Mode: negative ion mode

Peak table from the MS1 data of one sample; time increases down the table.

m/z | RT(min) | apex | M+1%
165.862 | 10.09 | 4.3e0 | -
100.929 | 10.10 | 1.3e1 | -
485.289 | 10.10 | 6.5e0 | -
153.874 | 10.11 | 9.1e0 | -
164.835 | 10.11 | 2.0e1 | -
136.874 | 10.11 | 1.3e1 | -
180.862 | 10.12 | 1.3e1 | -
133.909 | 10.13 | 5.1e0 | -
159.868 | 10.14 | 1.5e1 | -
103.918 | 10.15 | 1.1e1 | -
178.869 | 10.15 | 8.1e0 | -
101.944 | 10.16 | 6.1e0 | -
117.927 | 10.16 | 2.2e1 | -
293.183 | 10.18 | 6.1e0 | -
200.858 | 10.19 | 5.1e0 | -
118.993 | 10.20 | 8.1e0 | -
135.898 | 10.20 | 6.1e0 | -
141.865 | 10.22 | 2.0e1 | -
178.976 | 10.22 | 7.1e0 | -
138.860 | 10.22 | 7.0e0 | -
125.875 | 10.23 | 4.4e1 | -
129.864 | 10.23 | 6.0e0 | -
174.829 | 10.24 | 1.7e1 | -
159.863 | 10.24 | 1.2e1 | -
316.732 | 10.24 | 8.1e0 | -
112.978 | 10.24 | 4.1e0 | -
134.988 | 10.25 | 7.1e0 | -
199.803 | 10.26 | 3.9e1 | -
162.980 | 10.26 | 1.3e1 | -
318.716 | 10.26 | 7.3e0 | -
207.842 | 10.26 | 7.1e0 | -
170.832 | 10.27 | 5.9e1 | -
261.767 | 10.27 | 6.1e0 | -
265.164 | 10.27 | 6.1e0 | -
151.875 | 10.27 | 1.1e1 | -
136.871 | 10.28 | 1.3e1 | -
187.976 | 10.28 | 6.1e0 | -
128.879 | 10.28 | 4.1e0 | -
136.898 | 10.29 | 1.2e1 | -
153.869 | 10.29 | 9.1e0 | -
